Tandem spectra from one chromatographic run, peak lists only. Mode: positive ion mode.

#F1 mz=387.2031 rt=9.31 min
mass/charge	RelativeIntensity
385.2904	100
385.2513	42
272.0833	15
341.1913	15
283.1505	13
97.0982	12
297.1302	11
137.1203	10
85.0991	10
103.0372	10
198.1697	9
227.0276	9
218.1040	9
303.9557	9

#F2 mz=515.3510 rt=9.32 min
mass/charge	RelativeIntensity
515.3575	100
513.4974	13
512.4674	10
512.5223	8
495.3860	7
475.4276	7
264.1796	6
512.8092	6
76.0767	6
319.7055	6
513.2920	6
133.0836	5
469.3115	5
476.9617	5

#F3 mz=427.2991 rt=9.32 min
mass/charge	RelativeIntensity
427.3022	100
175.1340	13
425.2299	13
425.2860	10
199.2025	9
167.0561	9
235.2060	8
179.1351	8
153.0010	7
233.1767	7
123.1128	6
124.9998	6
121.0140	6
89.0587	6

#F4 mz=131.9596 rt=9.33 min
mass/charge	RelativeIntensity
121.9652	100
86.0967	13
131.9599	12
100.0734	2
123.9665	2

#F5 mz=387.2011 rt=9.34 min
mass/charge	RelativeIntensity
387.1987	100
385.2938	25
385.2622	21
341.1992	8
342.2015	6
342.7712	6
113.1364	5
385.3992	5
286.1942	4
312.2515	3
107.0488	3
219.0981	3
133.0852	3
338.3395	3

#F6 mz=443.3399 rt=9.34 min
mass/charge	RelativeIntensity
443.3355	100
441.3598	23
399.2386	21
342.2050	15
203.1056	14
307.1257	14
261.1553	14
297.1443	11
185.1510	10
441.2117	10
251.1803	10
363.3154	10
387.2302	10
233.1731	9

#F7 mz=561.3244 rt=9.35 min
mass/charge	RelativeIntensity
559.3851	100
561.3236	98
310.3087	80
282.2824	75
299.3051	21
327.3376	19
559.5102	19
309.3295	17
164.8766	11
122.0607	11
558.4213	10
177.1446	9
515.3270	9
179.1106	8

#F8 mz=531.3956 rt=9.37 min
mass/charge	RelativeIntensity
531.3879	100
529.3823	10
447.2556	7
177.1129	6
217.0464	6
419.2399	6
468.3534	6
316.7968	5
316.9497	5
528.3066	5
85.0996	5
473.3868	5
528.4468	5
338.0543	5

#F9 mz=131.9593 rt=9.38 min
mass/charge	RelativeIntensity
121.9656	100
131.9614	14
86.0956	12
123.9637	4
122.9689	4
85.0404	2
97.0120	2

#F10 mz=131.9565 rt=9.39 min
mass/charge	RelativeIntensity
121.9664	100
86.0976	18
77.0754	4
121.9135	3
121.9388	2
90.9341	2
123.9652	2
122.9694	2
80.9396	2

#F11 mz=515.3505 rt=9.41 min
mass/charge	RelativeIntensity
515.3532	100
513.5011	6
513.3342	6
229.2047	6
513.2768	5
513.3824	5
137.1127	4
115.0763	3
512.2546	3
214.1450	3
414.2867	3
512.3172	3
267.1627	3
453.2173	3

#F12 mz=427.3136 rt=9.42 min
mass/charge	RelativeIntensity
167.0612	100
231.1782	94
313.1097	80
425.2961	77
132.1072	71
168.0576	63
264.2041	63
389.2607	63
380.0488	60
113.0493	57
233.0944	57
311.2967	57
317.2081	57
387.2390	57

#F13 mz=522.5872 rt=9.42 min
mass/charge	RelativeIntensity
520.5834	100
208.9097	93
270.3168	83
190.9029	72
97.0685	70
206.9151	60
293.8547	57
97.1048	53
479.2800	53
163.0663	50
209.8817	50
157.1246	48
233.1742	47
463.4597	47

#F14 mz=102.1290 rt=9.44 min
mass/charge	RelativeIntensity
102.1273	100
101.0705	15
101.0315	5

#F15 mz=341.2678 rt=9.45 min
mass/charge	RelativeIntensity
341.2666	100
339.3467	17
132.1034	8
125.0970	7
322.3232	7
80.9515	6
199.1830	6
324.1530	5
301.0036	5
339.2804	5
139.0750	5
307.2726	5
95.0483	5
263.2371	5

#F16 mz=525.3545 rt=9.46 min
mass/charge	RelativeIntensity
522.5972	100
523.6017	51
525.3524	19
190.8983	7
270.3120	7
191.9052	6
359.1535	5
177.1199	4
523.2811	3
522.8383	3
237.0495	3
509.4197	3
271.3238	2
109.1030	2

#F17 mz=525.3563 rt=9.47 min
mass/charge	RelativeIntensity
522.5975	100
523.5993	41
525.3535	18
509.4066	5
190.9005	4
172.0997	3
507.4266	3
301.1895	3
186.1269	3
327.1946	3
133.0890	2
199.1868	2
328.2008	2
177.1167	2

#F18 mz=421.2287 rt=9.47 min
mass/charge	RelativeIntensity
377.3428	100
179.1280	79
146.9826	76
285.1223	74
286.9917	66
87.0451	63
267.1136	61
405.3177	55
343.2402	50
419.2796	50
139.9816	47
223.1261	47
403.1948	47
209.0962	45

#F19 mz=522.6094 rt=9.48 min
mass/charge	RelativeIntensity
190.9036	100
133.0858	41
157.1047	34
507.4133	32
267.1790	31
300.0282	30
115.1217	29
313.1942	29
167.0859	28
158.0743	26
448.4012	25
461.2497	25
242.2814	25
255.1023	25

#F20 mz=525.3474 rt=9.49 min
mass/charge	RelativeIntensity
522.5980	100
523.5999	51
525.3525	23
190.9000	5
117.0919	5
523.4275	4
208.9148	3
508.4210	3
89.0604	3
509.4175	3
523.3300	3
186.1264	3
268.3006	3
514.8665	3

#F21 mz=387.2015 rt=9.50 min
mass/charge	RelativeIntensity
387.1996	100
385.2875	40
299.7145	6
339.3401	6
123.1157	6
131.9631	5
341.1790	5
218.9539	5
123.0789	4
211.0895	4
340.3565	4
277.9559	4
179.1074	3
283.1595	3

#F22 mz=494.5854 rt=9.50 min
mass/charge	RelativeIntensity
242.2843	100
348.3710	98
270.3123	78
492.3082	76
457.3944	62
449.9879	57
158.9684	55
338.0264	55
90.9759	52
492.3852	52
175.1583	50
437.2821	48
91.9803	47
441.7983	47

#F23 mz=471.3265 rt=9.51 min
mass/charge	RelativeIntensity
471.3323	100
468.8124	10
469.3782	8
468.3079	7
431.3140	6
468.5383	6
469.5422	5
257.2335	5
432.4884	5
165.9390	5
382.3954	4
350.0976	4
217.1418	4
229.0473	4

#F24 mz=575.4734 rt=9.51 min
mass/charge	RelativeIntensity
573.3595	100
575.4750	49
572.0283	25
527.3547	24
573.4498	23
573.4126	21
572.4155	20
266.1368	19
81.0393	18
235.9636	18
240.9864	17
109.1063	16
186.1233	16
87.0444	16

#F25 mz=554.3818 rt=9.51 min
mass/charge	RelativeIntensity
551.6380	100
237.2186	52
551.3632	49
87.0428	39
163.1445	32
294.2474	29
311.2713	25
552.6321	24
281.0630	23
175.1351	22
273.1820	20
385.1105	20
167.1751	19
254.2234	19

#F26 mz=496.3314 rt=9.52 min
mass/charge	RelativeIntensity
494.5654	100
496.3329	11
117.0906	2
475.3931	2
494.4586	1
418.8953	1

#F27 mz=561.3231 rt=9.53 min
mass/charge	RelativeIntensity
561.3193	100
559.3817	88
282.2801	30
310.3069	27
559.5153	26
175.1320	13
299.3085	11
515.3371	7
515.3060	6
84.0460	6
559.7971	6
544.4474	5
437.1657	5
389.9424	5

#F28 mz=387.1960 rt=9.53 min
mass/charge	RelativeIntensity
387.2009	100
385.2932	43
385.2577	28
341.1926	25
385.2044	11
83.0857	6
177.1113	5
297.0934	5
199.0810	4
351.2180	3
214.8133	3
343.1957	3
369.3158	3
385.1308	3

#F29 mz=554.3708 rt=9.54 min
mass/charge	RelativeIntensity
554.3742	100
551.6362	17
371.1028	12
121.1025	10
552.3595	10
258.1607	9
552.5016	9
389.9614	8
175.1332	8
372.1030	7
155.0676	7
300.0753	7
237.2228	7
507.3328	7

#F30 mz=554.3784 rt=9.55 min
mass/charge	RelativeIntensity
551.6266	100
186.1237	89
551.3713	85
552.2855	75
552.3350	75
87.0418	69
537.4445	54
550.6343	43
157.1208	40
221.1335	40
537.5166	40
257.2567	38
277.9030	38
145.0903	37

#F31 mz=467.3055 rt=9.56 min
mass/charge	RelativeIntensity
95.0940	100
192.1646	75
297.2415	75
465.2294	65
177.0829	62
273.2465	56
379.3159	56
85.1006	55
125.1323	55
133.0820	55
242.2798	55
465.1895	53
465.3227	51
283.1681	49

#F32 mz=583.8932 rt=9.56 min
mass/charge	RelativeIntensity
583.8882	100
582.3655	59
558.0173	34
117.0901	22
186.1284	16
244.1657	15
282.2810	14
327.3389	13
200.1267	12
233.1732	12
283.2671	12
581.3170	12
87.0427	12
157.1052	12

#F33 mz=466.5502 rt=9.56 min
mass/charge	RelativeIntensity
83.0875	100
421.3459	84
326.1282	78
344.1445	76
447.4120	76
137.1388	73
379.3086	68
191.0021	62
205.1907	62
307.1608	57
406.3217	57
407.2082	57
231.1000	54
426.2777	54

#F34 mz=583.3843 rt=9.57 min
mass/charge	RelativeIntensity
117.0910	100
558.0199	71
215.1461	66
81.0298	65
580.9166	60
554.3708	56
175.1333	52
87.0450	49
581.2724	47
580.7457	45
563.5432	42
283.9529	40
324.2948	36
185.1164	34

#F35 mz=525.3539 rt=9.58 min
mass/charge	RelativeIntensity
522.5958	100
523.6021	55
525.3561	23
190.9012	9
233.1765	4
270.3119	4
298.3529	4
522.5231	4
208.9119	3
427.3052	3
185.0139	3
291.8489	3
523.3021	3
222.9836	3

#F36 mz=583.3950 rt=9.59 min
mass/charge	RelativeIntensity
583.3942	100
558.0170	24
117.0920	18
581.3608	16
87.0444	15
580.4067	12
285.2184	11
249.1954	11
393.7403	10
242.2998	10
188.0105	9
516.4484	9
580.9263	9
182.9710	8

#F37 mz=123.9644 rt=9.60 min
mass/charge	RelativeIntensity
123.9642	100
105.9544	3
115.9654	1
121.9665	1

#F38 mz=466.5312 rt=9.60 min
mass/charge	RelativeIntensity
466.5341	100
421.3562	5
85.1009	3
423.3401	3
265.1612	3
405.2664	3
291.2377	3
255.2330	3
422.3308	3
227.0396	2
464.2371	2
226.0934	2
202.9735	2
242.3002	2

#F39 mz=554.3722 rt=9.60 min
mass/charge	RelativeIntensity
554.3726	100
117.0901	19
551.6379	16
551.3431	15
552.3630	11
87.0416	10
89.0603	7
175.1329	7
263.2089	6
77.0574	6
543.3480	5
81.0283	5
383.2667	5
88.0486	5

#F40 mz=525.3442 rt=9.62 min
mass/charge	RelativeIntensity
522.5991	100
523.6006	37
190.9006	7
509.4016	7
523.3717	5
89.0618	5
503.1116	4
447.2974	3
523.5352	3
270.3160	3
346.1990	3
506.4827	3
250.2632	3
244.1619	3

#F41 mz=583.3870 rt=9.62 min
mass/charge	RelativeIntensity
583.3920	100
117.0911	19
581.2820	16
558.0082	15
186.1219	14
81.0277	13
282.2801	9
580.0172	8
319.2614	7
513.6950	7
82.9450	6
139.0739	6
171.0113	6
463.2962	6

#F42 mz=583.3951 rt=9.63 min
mass/charge	RelativeIntensity
583.3906	100
581.2809	15
558.0167	12
133.0864	11
87.0414	8
561.3151	7
81.0325	6
273.1893	6
253.2064	6
403.3480	6
251.1722	5
405.2705	5
520.3372	5
447.2940	5

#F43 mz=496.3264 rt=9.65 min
mass/charge	RelativeIntensity
494.5653	100
496.3331	12
232.1816	2
269.2938	2
475.3976	1
493.2322	1
203.1320	1
284.8212	1

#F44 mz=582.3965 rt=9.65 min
mass/charge	RelativeIntensity
87.0437	100
392.2109	100
226.9494	91
579.3985	87
580.3727	76
204.1495	73
200.1186	71
443.0923	71
248.8716	58
244.1653	56
81.0321	53
264.1768	53
345.2398	53
374.2496	51

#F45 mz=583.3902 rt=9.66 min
mass/charge	RelativeIntensity
583.3926	100
581.2914	14
87.0449	13
558.0074	12
186.1216	11
233.1720	8
99.0767	8
559.3729	8
581.5007	7
215.1427	7
563.4083	6
581.5453	6
283.2822	6
157.1093	5

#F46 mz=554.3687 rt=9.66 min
mass/charge	RelativeIntensity
554.3730	100
551.6318	20
87.0429	14
117.0898	13
81.0333	8
552.3524	7
552.6360	7
551.3094	7
264.2660	6
285.0020	6
302.2039	5
552.4756	5
240.1653	5
418.2428	5

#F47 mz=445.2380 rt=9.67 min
mass/charge	RelativeIntensity
445.2426	100
443.3319	38
443.2990	21
399.2365	8
273.7643	6
443.2370	5
107.9717	4
400.2432	4
152.1516	4
387.1852	4
309.0851	3
366.0181	3
301.1299	3
349.1789	3

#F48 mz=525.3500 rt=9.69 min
mass/charge	RelativeIntensity
522.5971	100
523.5973	46
525.3527	45
509.4058	13
523.4350	10
523.2880	6
464.2614	4
186.1265	3
522.3525	3
190.9080	3
444.3974	3
90.9704	3
262.1745	3
81.0321	3

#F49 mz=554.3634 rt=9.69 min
mass/charge	RelativeIntensity
554.3716	100
551.6291	11
551.3605	10
282.2899	9
331.2133	8
429.2838	8
552.3486	7
175.1356	7
551.8956	7
327.2165	6
177.1736	6
543.6477	6
389.2256	5
254.2440	5

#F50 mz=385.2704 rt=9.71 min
mass/charge	RelativeIntensity
383.2795	100
344.2209	14
365.3297	13
216.9241	13
319.0009	12
368.3172	12
237.1448	11
383.3186	11
328.3142	10
263.1156	9
175.9519	9
322.3226	9
199.9843	8
303.2979	8

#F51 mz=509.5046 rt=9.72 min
mass/charge	RelativeIntensity
509.5068	100
254.2484	92
282.2807	86
283.2789	26
281.2994	21
253.2615	18
310.3094	16
271.2750	13
255.2497	8
256.2659	8
284.2841	8
299.2972	7
282.1464	7
226.2169	6

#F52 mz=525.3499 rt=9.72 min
mass/charge	RelativeIntensity
522.5966	100
523.6041	67
525.3510	43
523.4414	10
190.9000	8
522.5260	6
270.3154	5
227.2047	4
205.0177	4
384.2032	4
203.1794	3
215.2014	3
403.2375	3
109.0912	3

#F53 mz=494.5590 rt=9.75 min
mass/charge	RelativeIntensity
492.5379	100
479.3921	96
475.4021	83
325.0984	76
270.3185	65
491.2989	60
492.3059	58
489.8161	57
87.0428	56
273.1827	51
421.1686	51
492.3534	51
135.1030	47
492.7108	44

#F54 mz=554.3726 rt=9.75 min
mass/charge	RelativeIntensity
554.3733	100
551.6217	8
254.2466	8
508.4838	6
433.2542	6
355.0602	5
113.1181	5
510.5170	5
258.1090	5
550.6230	5
509.4951	4
371.1079	4
271.0865	4
543.3871	4

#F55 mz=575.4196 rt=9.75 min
mass/charge	RelativeIntensity
575.4134	100
573.3608	32
573.4468	13
573.5030	12
157.1221	12
381.0625	9
195.1781	8
331.2522	8
421.1646	8
209.1182	8
573.4110	8
387.3055	7
444.8464	7
572.4173	7

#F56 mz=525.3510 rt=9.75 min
mass/charge	RelativeIntensity
522.5978	100
523.6043	63
525.3522	62
304.2884	7
117.0915	6
273.1965	5
509.3951	5
523.3002	4
371.2465	4
355.2430	4
507.3195	4
173.0771	4
170.0956	3
208.9098	3

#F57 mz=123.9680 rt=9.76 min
mass/charge	RelativeIntensity
84.0595	100
110.9436	74
83.0625	69
107.0595	60
121.9494	46

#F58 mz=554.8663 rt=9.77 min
mass/charge	RelativeIntensity
554.8732	100
87.0462	27
553.3511	20
261.1621	17
553.2927	15
551.6390	15
82.9483	12
161.1401	11
503.7455	10
538.5221	10
186.1199	10
175.1223	10
310.3034	10
541.3812	10

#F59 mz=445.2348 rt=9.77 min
mass/charge	RelativeIntensity
443.3329	100
443.3001	68
399.2417	21
299.1491	15
270.7516	13
291.1684	13
397.2533	11
149.0223	11
295.1829	10
400.2437	10
429.2705	10
443.1416	10
262.0823	10
199.0785	9

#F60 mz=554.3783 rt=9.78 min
mass/charge	RelativeIntensity
554.3762	100
551.6334	10
87.0426	10
551.3481	9
552.6457	8
89.0597	7
157.1244	6
261.1743	6
177.1168	5
133.0835	5
330.0950	5
552.5479	5
268.9801	5
213.0082	4

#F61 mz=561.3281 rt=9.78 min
mass/charge	RelativeIntensity
559.3796	100
561.3265	65
559.5178	52
310.3095	16
515.3158	13
516.3264	8
282.2870	7
140.9026	7
559.4632	6
175.1392	6
231.1754	6
558.4089	5
133.0866	5
217.1452	5

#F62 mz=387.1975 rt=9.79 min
mass/charge	RelativeIntensity
387.1996	100
385.2887	40
385.2523	30
341.2031	7
307.1741	5
342.2017	5
304.9599	5
281.1909	4
301.0970	4
117.0734	4
324.3314	4
325.3080	4
334.9879	4
371.2282	3

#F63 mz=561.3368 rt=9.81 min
mass/charge	RelativeIntensity
559.3771	100
559.5169	41
310.3145	12
457.2761	10
87.0432	8
547.4962	6
282.2764	5
341.1254	5
515.3151	5
251.1671	5
138.8856	5
520.9897	5
117.0902	5
281.2965	5

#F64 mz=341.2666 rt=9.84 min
mass/charge	RelativeIntensity
341.2671	100
299.0848	17
271.8139	11
339.3544	11
80.9479	9
313.1077	9
321.3038	9
248.1968	8
322.3239	8
200.9512	8
305.0851	8
135.0472	8
274.9749	5

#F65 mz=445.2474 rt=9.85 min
mass/charge	RelativeIntensity
445.2433	100
443.3343	62
399.2267	28
341.1909	16
365.2431	9
400.2498	8
401.2424	7
90.9749	6
165.0913	6
125.0981	6
443.2422	6
357.3376	6
417.2045	6
211.1970	6

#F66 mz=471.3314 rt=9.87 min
mass/charge	RelativeIntensity
471.3289	100
468.2150	10
468.3385	10
468.5376	9
469.4332	8
468.4276	8
469.3325	7
469.5423	7
211.1772	6
137.0075	6
117.0913	5
329.9533	5
365.2003	5
81.0691	5

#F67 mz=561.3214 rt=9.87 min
mass/charge	RelativeIntensity
561.3247	100
559.3750	54
559.5176	47
515.3311	24
282.2780	13
559.2933	6
559.1370	5
117.0919	5
223.1413	5
554.3715	5
90.9802	5
148.9148	5
310.3156	5
346.2303	4

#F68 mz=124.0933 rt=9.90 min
mass/charge	RelativeIntensity
82.9370	100
84.0528	50

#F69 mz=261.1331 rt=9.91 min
mass/charge	RelativeIntensity
261.1293	100
215.1590	7
161.0956	5
90.9776	4

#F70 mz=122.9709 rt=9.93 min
mass/charge	RelativeIntensity
122.9675	100
103.9617	69
106.0676	57
112.9533	57
108.9455	48
83.0590	47
98.9486	38

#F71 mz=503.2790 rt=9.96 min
mass/charge	RelativeIntensity
503.2853	100
501.3683	17
458.2885	13
457.2756	11
353.2346	7
471.3965	6
399.2341	6
416.4099	6
501.3006	6
228.9604	6
190.0518	6
329.1565	6
335.1001	6
478.4040	6

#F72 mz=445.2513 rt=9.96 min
mass/charge	RelativeIntensity
443.3341	100
399.2383	42
128.0592	12
95.0846	11
107.9689	9
238.9765	9
364.9785	9
345.9458	8
443.2426	8
353.2306	8
199.0669	8
212.9943	8
295.1838	8
147.0774	7

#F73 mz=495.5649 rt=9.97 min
mass/charge	RelativeIntensity
495.5670	100
493.5480	4
492.5608	4
493.2223	3
493.5181	3
186.1257	3
492.4256	3
243.2881	3
330.9815	3
332.7993	3
145.0858	2
493.3322	2
175.1414	2
355.1784	2

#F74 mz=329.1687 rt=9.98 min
mass/charge	RelativeIntensity
327.2458	100
284.1603	51
284.2305	47
197.1491	43
158.9695	39
77.0054	38
171.1138	38
327.1432	34
137.0591	32
310.2094	32
217.0890	28
310.3143	28
311.2237	28
108.9872	27

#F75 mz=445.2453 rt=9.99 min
mass/charge	RelativeIntensity
445.2404	100
443.3397	36
399.2443	15
175.0322	7
360.9810	5
208.9300	4
406.9767	4
380.9685	4
287.1549	4
344.2032	4
309.0950	4
379.1021	3
255.1551	3
284.9182	3

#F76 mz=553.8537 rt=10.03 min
mass/charge	RelativeIntensity
550.6400	100
551.6349	80
553.8551	52
175.1341	48
87.0444	42
186.1116	41
133.0868	37
200.1230	33
552.1512	32
551.3356	31
389.7736	31
117.0886	30
177.1156	30
355.1927	30

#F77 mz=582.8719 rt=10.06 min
mass/charge	RelativeIntensity
582.8710	100
581.2978	47
579.4958	35
87.0434	31
117.0913	28
191.1132	28
233.1744	25
247.0242	24
558.0197	23
255.1676	21
175.1334	20
147.0791	20
271.1048	20
282.2743	19

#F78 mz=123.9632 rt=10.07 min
mass/charge	RelativeIntensity
123.9645	100
105.9584	3
100.9475	2
98.9473	1
121.9595	1

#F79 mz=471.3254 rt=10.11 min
mass/charge	RelativeIntensity
471.3289	100
469.3208	7
468.4203	6
349.1589	6
469.2339	6
468.5413	5
468.2546	5
366.9767	5
404.9840	5
230.2447	4
311.0526	4
437.3679	4
269.9976	4
348.2148	4

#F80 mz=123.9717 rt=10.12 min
mass/charge	RelativeIntensity
83.0605	100

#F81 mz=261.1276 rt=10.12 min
mass/charge	RelativeIntensity
261.1306	100
259.1165	11
245.1535	6
172.0894	5
107.9655	5

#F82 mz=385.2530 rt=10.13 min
mass/charge	RelativeIntensity
385.2548	100
383.2715	31
341.1898	24
338.3439	21
230.1945	8
195.1236	8
271.1267	8
109.0610	7
91.0542	7
342.1982	7
280.1084	6
329.1577	5
342.3676	5
383.1765	5

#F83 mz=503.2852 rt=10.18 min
mass/charge	RelativeIntensity
503.2852	100
437.1911	14
501.3774	13
458.2760	7
227.7740	6
370.8516	5
102.0747	5
495.1021	5
491.8359	5
310.0044	4
438.2108	4
457.2783	4
150.0644	4
427.2900	3

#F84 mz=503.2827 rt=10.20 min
mass/charge	RelativeIntensity
503.2834	100
501.3809	24
501.3384	15
457.2868	11
439.2690	6
178.0786	5
501.1180	5
442.9388	4
198.0841	4
321.2254	4
378.2601	4
378.9966	4
399.2620	4
413.2502	4

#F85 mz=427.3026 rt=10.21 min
mass/charge	RelativeIntensity
427.3048	100
90.9796	7
338.3468	6
425.3514	5
386.9810	4
299.0828	4
280.0946	3
345.0888	3
361.1606	3
224.9837	3
383.1048	3
383.2804	3
386.1714	3
425.2944	3

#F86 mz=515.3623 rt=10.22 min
mass/charge	RelativeIntensity
515.3558	100
495.3922	5
513.4013	5
473.0277	4
139.0741	3
221.1394	3
354.9763	3
89.0605	3
513.3044	3
395.2059	3
273.1819	3
470.3086	3
101.0708	3
212.1085	3

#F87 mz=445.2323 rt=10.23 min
mass/charge	RelativeIntensity
443.3363	100
443.2951	57
399.2365	44
400.2397	22
269.1338	15
354.2447	13
426.9805	12
379.1502	11
442.9557	11
212.9993	10
365.1646	10
371.2213	9
375.2494	9
247.2231	9

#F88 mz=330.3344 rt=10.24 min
mass/charge	RelativeIntensity
330.3351	100
207.1291	17
161.0187	16
312.3351	16
284.1605	16
306.1558	14
121.1006	14
247.0675	13
275.1857	13
135.0008	12
111.1181	11
287.3144	10
225.1011	9
229.1916	9

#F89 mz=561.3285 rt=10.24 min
mass/charge	RelativeIntensity
561.3242	100
559.3804	84
559.5175	49
515.3112	16
282.2854	16
193.0290	9
219.2199	8
525.3319	7
410.9840	7
158.9662	6
254.2915	6
513.3636	5
324.8908	5
359.9421	5

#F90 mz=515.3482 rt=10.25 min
mass/charge	RelativeIntensity
515.3559	100
513.4111	9
513.3541	7
175.9506	6
261.1136	6
391.7880	6
318.7032	6
80.9485	6
271.1628	5
356.1901	5
466.2575	5
234.1751	5
512.3771	5
101.0697	4

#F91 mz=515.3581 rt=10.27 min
mass/charge	RelativeIntensity
515.3548	100
512.5116	15
256.2566	10
242.2949	10
371.1696	8
496.3879	8
118.9615	8
320.0561	8
257.2458	7
265.9505	7
513.5189	7
415.0330	7
274.2665	6
293.2721	6

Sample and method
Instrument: maXis
Study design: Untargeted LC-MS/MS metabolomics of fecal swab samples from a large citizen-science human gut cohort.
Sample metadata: run type: blank
Study: AmericanGut3K dataset
